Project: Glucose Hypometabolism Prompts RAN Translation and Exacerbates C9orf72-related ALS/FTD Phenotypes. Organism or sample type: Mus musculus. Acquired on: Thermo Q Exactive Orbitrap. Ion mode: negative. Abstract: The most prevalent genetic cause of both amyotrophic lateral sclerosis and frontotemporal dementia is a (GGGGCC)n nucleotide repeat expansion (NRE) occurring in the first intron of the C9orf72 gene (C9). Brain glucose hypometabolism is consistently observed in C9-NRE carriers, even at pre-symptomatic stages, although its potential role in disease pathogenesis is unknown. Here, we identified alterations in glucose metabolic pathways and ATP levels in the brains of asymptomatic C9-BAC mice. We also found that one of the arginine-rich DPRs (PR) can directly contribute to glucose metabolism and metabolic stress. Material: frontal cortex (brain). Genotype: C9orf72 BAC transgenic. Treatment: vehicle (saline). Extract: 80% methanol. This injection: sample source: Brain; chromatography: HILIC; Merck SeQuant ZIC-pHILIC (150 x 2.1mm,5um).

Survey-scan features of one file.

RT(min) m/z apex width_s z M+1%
9.39 189.004 5.8e5 14 1 8
9.39 318.932 3.8e5 14 1 8
9.41 345.023 1.5e6 7 1 10
9.41 326.961 6.0e5 6 - -
9.43 152.996 4.7e6 10 1 4
9.43 393.080 4.0e5 7 1 14
9.45 196.028 4.4e6 11 1 5
9.45 88.040 9.7e5 4 - -
9.45 101.024 6.0e5 214 - -
9.45 215.033 3.9e5 11 1 7
9.47 217.083 4.8e5 10 1 10
9.47 142.998 4.7e5 30 - -
9.49 239.077 6.6e5 24 1 9
9.53 316.116 1.4e7 11 1 10
9.53 242.080 2.5e6 11 1 7
9.53 239.115 4.3e5 10 1 12
9.55 88.040 1.5e7 5 - -
9.55 130.051 4.8e5 7 1 8
9.57 132.030 2.0e6 10 1 5
9.57 181.029 9.5e5 13 1 4
9.57 252.066 5.7e5 13 1 7
9.59 387.165 4.4e6 10 1 13
9.59 310.126 9.9e5 19 1 11
9.59 343.051 5.3e5 13 1 9
9.59 649.304 3.9e5 10 1 25
9.61 88.040 3.6e7 7 1 0
9.61 130.057 4.0e5 7 - -
9.63 189.088 4.8e5 10 1 8
9.65 130.062 7.7e7 13 1 0
9.65 261.131 6.4e6 10 1 9
9.65 131.065 3.5e6 11 1 2
9.65 105.019 2.6e6 10 1 3
9.65 392.201 2.4e6 10 1 12
9.65 131.059 8.0e5 12 1 6
9.65 654.340 7.4e5 8 1 24
9.65 304.079 6.0e5 14 - -
9.65 523.270 3.8e5 10 1 25
9.67 88.040 3.7e7 10 1 3
9.67 283.114 1.2e6 20 1 10
9.67 283.030 6.9e5 12 1 7
9.69 212.065 6.9e5 20 - -
9.69 253.131 3.9e5 11 1 10
9.71 294.993 4.1e5 19 - -
9.75 127.051 1.6e6 11 1 5
9.79 126.031 5.0e5 57 1 5
9.79 125.018 3.8e5 12 - -
9.81 292.067 2.5e6 11 1 12
9.81 142.998 1.2e6 16 1 5
9.81 135.030 7.9e5 4 - -
9.83 118.051 2.8e7 11 1 4
9.83 89.024 1.4e7 18 - -
9.83 310.078 4.4e6 12 1 11
9.83 298.114 4.0e6 10 1 11
9.83 173.009 2.4e6 18 1 7
9.83 179.056 1.1e6 37 - -
9.83 99.009 6.5e5 35 1 5
9.83 101.024 6.1e5 36 - -
9.83 139.984 5.5e5 12 - -
9.83 309.094 5.5e5 12 1 17
9.83 111.009 5.3e5 80 - -
9.83 74.025 4.1e5 12 - -
9.83 208.986 4.0e5 58 1 8
9.85 89.024 1.3e7 4 - -
9.85 154.062 7.0e6 16 1 6
9.85 215.033 4.7e5 12 1 8
9.85 334.126 4.3e5 12 1 14
9.87 112.052 9.8e6 25 1 4
9.87 157.123 3.9e5 12 - -
9.89 131.046 5.2e5 12 1 6
9.91 292.016 9.7e5 11 - -
9.91 236.005 5.2e5 25 1 8
9.93 254.015 1.7e6 21 1 6
9.95 135.030 2.2e7 11 1 4
9.97 327.057 2.6e6 10 1 11
9.97 308.995 8.5e5 11 1 8
9.99 141.017 2.5e6 30 - -
10.01 172.958 9.0e5 16 - -
10.03 245.043 7.2e6 10 1 6
10.03 287.052 3.2e6 11 1 10
10.03 111.020 7.3e5 16 1 5
10.05 124.007 1.9e6 4 - -
10.05 226.996 1.8e6 22 1 6
10.05 209.030 6.1e5 23 1 8
10.05 189.004 5.2e5 15 - -
10.07 129.019 2.6e6 62 - -
10.07 117.019 7.8e5 51 1 7
10.07 142.998 6.4e5 7 - -
10.09 319.027 9.7e5 6 - -
10.11 89.024 1.0e7 19 - -
10.11 337.089 1.5e6 8 1 12
10.11 297.972 1.1e6 7 - -
10.13 127.051 3.5e6 5 - -
10.13 155.002 3.1e6 79 - -
10.13 319.078 1.5e6 9 1 12
10.13 167.021 9.3e5 9 - -
10.15 227.065 5.0e5 12 1 10
10.15 292.036 4.8e5 11 - -
10.15 79.957 4.5e5 5 - -
10.17 145.055 1.0e6 6 - -
10.19 165.040 1.6e6 19 1 6
10.21 145.062 1.8e8 13 1 6
10.21 291.131 1.6e6 9 1 12
10.21 124.001 6.1e5 7 - -
10.21 292.059 5.7e5 15 - -
10.23 127.051 5.1e6 9 1 6
10.23 270.076 2.9e6 12 1 9
10.23 124.002 1.9e6 7 - -
10.23 146.059 1.4e6 12 1 9
10.23 123.971 1.3e6 12 - -
10.23 163.025 4.9e5 14 - -
10.23 123.999 4.6e5 9 - -
10.23 403.555 4.2e5 15 - -
10.25 271.004 9.9e5 21 - -
10.25 145.107 4.5e5 15 - -
10.25 109.041 4.5e5 14 - -
10.27 124.007 3.1e8 13 1 0
10.27 102.056 2.6e7 5 1 0
10.27 125.010 6.7e6 14 - -
10.27 125.007 2.3e6 13 - -
10.27 103.059 1.1e6 13 1 12
10.29 249.022 3.9e7 12 1 4
10.29 499.051 5.2e6 9 1 13
10.29 624.066 2.0e6 9 1 15
10.29 749.080 1.3e6 9 1 23
10.29 125.004 1.1e6 14 - -
10.29 79.957 1.0e6 12 - -
10.29 374.036 6.5e5 8 - -
10.29 874.095 6.0e5 9 1 28
10.29 116.072 5.4e5 94 - -
10.31 123.972 9.9e5 6 - -
10.31 129.039 5.6e5 61 - -
10.34 298.024 1.1e6 27 - -
10.36 433.113 1.6e6 11 1 16
10.38 308.099 3.3e6 13 1 12
10.38 155.002 3.1e6 99 1 3
10.38 124.044 1.1e6 9 - -
10.40 130.087 7.6e5 20 - -
10.40 74.025 6.2e5 5 - -
10.42 89.024 1.1e7 10 - -
10.42 127.051 1.5e6 11 - -
10.42 101.024 6.2e5 6 - -
10.48 316.034 3.1e6 18 1 9
10.48 111.009 4.9e5 12 - -
10.50 131.046 4.5e6 11 1 5
10.50 662.102 1.1e6 12 1 25
10.50 350.114 6.5e5 10 1 11
10.50 113.036 4.3e5 11 - -
10.52 297.972 1.7e6 14 - -
10.52 236.005 5.9e5 14 - -
10.54 89.024 1.1e7 12 - -
10.54 74.025 2.6e6 8 1 2
10.54 225.099 2.1e6 12 1 9
10.54 101.024 6.4e5 16 - -
10.56 254.015 2.2e6 14 1 6
10.56 339.063 5.7e5 11 1 9
10.58 406.075 9.4e5 7 1 13
10.58 172.958 5.1e5 17 - -
10.60 214.049 2.0e7 10 1 6
10.60 195.051 5.7e6 10 1 6
10.60 104.035 4.8e6 5 - -
10.60 388.014 5.4e5 8 1 12
10.60 429.104 3.8e5 8 1 13
10.62 296.062 1.4e6 7 1 11
10.62 278.052 7.4e5 7 1 10
10.64 141.017 1.8e6 29 - -
10.64 278.000 4.9e5 8 - -
10.68 208.935 2.8e6 7 - -
10.68 165.040 1.6e6 14 - -
10.68 210.932 1.1e6 7 - -
10.70 96.970 5.6e6 4 - -
10.70 111.009 1.1e6 13 1 5
10.70 185.012 8.7e5 14 1 6
10.72 104.035 1.5e7 10 1 3
10.72 239.115 4.5e6 10 1 11
10.72 348.087 1.1e6 11 1 14
10.72 174.088 1.1e6 8 1 9
10.72 377.086 7.9e5 8 1 13
10.74 226.996 4.5e7 12 1 7
10.74 89.024 1.0e7 17 - -
10.74 208.986 6.5e6 17 1 6
10.74 191.020 5.7e6 30 1 7
10.74 173.009 4.1e6 23 1 7
10.74 129.019 3.8e6 31 1 5
10.74 147.030 3.5e6 30 1 6
10.74 142.999 2.0e6 18 1 6
10.74 99.009 1.4e6 14 1 5
10.74 145.014 9.3e5 18 1 8
10.74 132.868 5.9e5 20 - -
10.74 130.957 4.7e5 12 - -
10.76 96.970 9.2e6 13 1 1
10.76 226.013 3.2e6 17 1 8
10.76 117.019 1.5e6 39 1 5
10.76 192.034 1.2e6 13 1 10
10.76 209.030 1.2e6 30 1 8
10.76 189.004 1.1e6 18 - -
10.76 161.009 4.8e5 15 - -
10.76 85.029 4.1e5 24 - -
10.78 424.033 8.1e5 9 1 15
10.80 87.009 6.2e5 91 - -
10.82 346.056 3.1e7 12 1 10
